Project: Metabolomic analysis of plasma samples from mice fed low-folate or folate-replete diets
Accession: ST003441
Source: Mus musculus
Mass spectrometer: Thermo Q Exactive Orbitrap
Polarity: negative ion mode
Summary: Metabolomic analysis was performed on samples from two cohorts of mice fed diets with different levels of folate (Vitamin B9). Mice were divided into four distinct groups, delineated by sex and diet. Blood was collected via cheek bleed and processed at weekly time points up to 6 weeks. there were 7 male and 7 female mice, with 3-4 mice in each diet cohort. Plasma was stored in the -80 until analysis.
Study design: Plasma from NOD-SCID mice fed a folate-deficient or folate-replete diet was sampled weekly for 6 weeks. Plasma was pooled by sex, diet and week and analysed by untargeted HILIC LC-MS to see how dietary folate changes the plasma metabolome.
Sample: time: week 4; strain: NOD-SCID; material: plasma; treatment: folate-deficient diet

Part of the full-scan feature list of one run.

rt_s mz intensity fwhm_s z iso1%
6 94.981 3.1e6 9 - -
11 121.030 2.7e5 10 - -
22 121.030 2.8e5 9 - -
30 91.022 3.6e5 7 - -
30 121.030 2.6e5 11 - -
33 116.929 3.4e5 89 - -
39 172.958 5.8e5 16 - -
39 121.030 2.6e5 6 - -
48 121.030 2.6e5 11 - -
49 94.981 3.2e6 43 - -
55 172.958 6.1e5 13 - -
67 121.030 2.5e5 17 - -
72 172.958 5.8e5 18 - -
78 94.981 3.3e6 9 - -
89 367.013 4.2e5 8 2 28
89 365.016 2.7e5 7 2 23
90 297.085 6.8e5 9 2 29
90 366.015 4.8e5 8 2 28
91 465.305 2.2e6 9 1 26
91 296.086 1.0e6 11 2 31
93 885.556 1.1e7 16 1 52
93 857.526 1.2e6 15 1 53
93 883.541 7.3e5 13 1 50
93 98.398 5.3e5 15 - -
93 534.303 4.0e5 9 1 26
93 98.510 2.8e5 16 - -
93 590.448 2.6e5 14 1 34
93 473.284 2.5e5 9 1 30
93 604.464 2.2e5 10 1 48
93 574.454 2.2e5 12 - -
94 654.305 2.9e6 9 1 28
94 484.306 1.3e6 10 1 32
94 945.362 8.4e5 12 1 65
94 626.275 5.4e5 9 1 24
94 278.226 5.4e5 8 2 45
94 434.310 4.7e5 9 1 27
94 559.476 4.1e5 14 1 44
94 618.481 3.2e5 13 1 48
94 284.296 2.4e5 12 - -
95 328.287 5.9e5 9 - -
95 861.557 4.1e5 14 1 46
95 555.444 3.6e5 14 1 41
95 833.523 2.8e5 14 1 56
95 456.275 2.5e5 10 - -
96 312.291 2.7e6 13 1 19
96 282.281 8.7e5 9 1 20
96 284.260 8.4e5 10 1 17
96 557.460 6.8e5 13 1 49
96 421.228 4.7e5 13 1 26
96 254.250 3.7e5 13 - -
96 125.900 2.4e5 10 - -
97 123.902 6.3e5 13 - -
97 429.375 4.2e5 13 1 32
97 762.514 3.1e5 20 1 61
98 818.561 8.8e6 25 1 49
98 842.563 4.4e6 22 1 53
98 866.562 3.6e6 21 1 51
98 870.594 2.8e6 28 1 53
98 844.577 2.3e6 24 1 52
98 309.281 1.2e6 16 1 25
98 895.596 7.4e5 23 - -
98 331.265 4.8e5 15 - -
98 892.577 4.4e5 21 1 62
98 90.954 4.3e5 16 - -
98 816.546 4.0e5 21 1 44
98 311.296 3.5e5 15 - -
98 840.547 3.4e5 20 - -
98 756.561 2.7e5 22 1 51
100 329.249 1.1e6 16 1 27
100 325.185 6.8e5 16 1 25
100 697.485 3.9e5 21 - -
101 307.265 8.1e5 15 - -
101 279.228 7.3e5 12 - -
101 873.611 3.6e5 24 - -
101 766.545 3.4e5 17 1 56
101 297.154 3.4e5 12 - -
101 698.490 3.4e5 21 - -
102 283.265 1.5e7 18 1 19
102 327.234 9.4e6 15 1 25
102 303.234 7.1e6 14 1 21
102 846.594 4.5e6 33 1 45
102 820.574 2.5e6 28 1 42
102 298.944 1.7e6 7 - -
102 311.169 7.2e5 14 1 18
102 265.148 3.1e5 12 - -
102 896.602 2.7e5 22 1 40
102 746.517 2.5e5 22 1 57
103 279.234 6.7e7 14 1 19
103 281.249 6.0e7 16 1 19
103 374.246 5.9e6 16 1 23
103 305.249 1.5e6 16 1 22
103 894.593 1.3e6 25 - -
103 301.218 1.0e6 13 1 24
103 114.936 3.8e5 436 - -
103 295.229 3.6e5 14 - -
103 671.468 3.4e5 24 - -
103 699.500 2.8e5 33 1 42
103 750.551 2.5e5 21 1 52
103 507.274 2.2e5 16 - -
103 339.201 2.2e5 14 - -
104 255.233 7.5e7 15 1 17
104 277.218 1.0e7 13 1 21
104 872.605 8.4e5 27 - -
104 447.135 2.4e5 14 - -
105 253.218 2.9e7 13 1 18
105 280.265 2.2e6 20 1 25
105 267.233 7.8e5 14 - -
105 251.202 6.8e5 13 1 16
105 763.567 6.1e5 29 1 58
105 278.249 5.8e5 20 1 30
105 269.249 5.5e5 16 - -
105 291.070 4.9e5 9 - -
105 299.260 4.5e5 15 1 21
105 269.213 3.5e5 14 - -
105 239.060 3.2e5 10 - -
105 344.155 3.2e5 12 - -
105 196.985 3.1e5 9 - -
105 249.186 3.1e5 12 - -
105 445.333 3.0e5 14 1 34
106 227.202 1.2e7 12 1 15
106 237.150 3.5e6 9 1 12
106 223.171 1.7e6 10 1 13
106 255.228 1.2e6 10 - -
106 241.218 9.4e5 13 1 17
106 297.244 9.3e5 13 1 21
106 447.349 2.3e5 17 - -
106 223.029 2.3e5 15 - -
108 225.187 2.5e6 12 1 16
108 342.229 6.7e5 12 1 19
108 296.260 6.0e5 15 1 18
108 619.292 4.1e5 20 1 32
108 221.155 4.0e5 14 1 19
108 213.186 3.2e5 10 - -
108 367.286 2.9e5 12 - -
108 267.197 2.4e5 13 - -
109 199.171 2.7e6 9 1 16
109 628.329 2.5e6 22 1 37
109 241.182 1.0e6 9 1 18
109 579.393 7.1e5 20 - -
109 271.228 7.0e5 13 - -
109 525.282 4.0e5 20 - -
109 314.271 3.6e5 15 - -
109 223.134 3.0e5 12 - -
110 582.344 4.4e6 23 - -
110 585.362 2.8e6 25 1 24
110 437.269 2.3e6 25 1 23
110 329.171 9.0e5 16 2 48
110 239.166 8.6e5 10 1 14
110 195.139 6.9e5 9 1 12
110 291.125 4.7e5 14 2 60
110 522.357 3.9e5 23 - -
110 577.377 3.9e5 21 - -
110 339.255 2.7e5 13 1 33
110 458.240 2.5e5 20 - -
111 604.327 4.5e6 22 1 36
111 185.155 1.0e6 10 1 12
111 313.239 7.9e5 13 1 20
111 197.155 7.1e5 9 1 13
111 460.259 4.3e5 22 - -
111 310.239 2.5e5 16 - -
111 251.166 2.5e5 12 - -
112 524.279 1.1e6 21 - -
112 478.295 5.6e5 22 1 39
112 215.166 2.7e5 9 - -
112 252.161 2.7e5 9 - -
112 315.255 2.5e5 15 - -
112 483.253 2.4e5 20 - -
113 584.359 9.7e6 27 - -
113 583.347 1.3e6 23 - -
113 500.279 1.3e6 20 1 32
113 193.124 8.1e5 8 1 13
113 183.139 7.4e5 8 1 13
113 463.284 5.8e5 23 - -
113 213.150 3.9e5 9 - -
113 250.145 3.0e5 10 - -
113 187.134 2.5e5 14 - -
113 331.250 2.3e5 10 - -
115 556.328 1.8e7 22 1 26
115 580.328 1.3e7 22 1 29
115 171.139 5.4e6 13 1 11
115 433.237 3.2e6 21 1 25
115 480.311 1.2e6 23 - -
115 476.279 9.9e5 20 1 25
115 606.344 8.7e5 23 1 38
115 459.253 8.5e5 22 - -
115 494.326 8.3e5 22 1 31
115 457.237 7.6e5 22 - -
115 312.255 6.6e5 15 1 24
115 253.145 5.0e5 12 1 18
115 518.326 4.9e5 23 - -
115 481.237 4.3e5 21 - -
115 542.327 3.1e5 21 1 40
115 226.145 2.9e5 7 - -
115 185.119 2.6e5 9 - -
115 180.019 2.5e5 20 - -
115 488.279 2.3e5 20 - -
116 435.253 2.1e6 22 1 24
116 452.279 1.5e6 18 1 22
116 461.268 3.6e5 20 1 28
116 270.208 3.6e5 9 - -
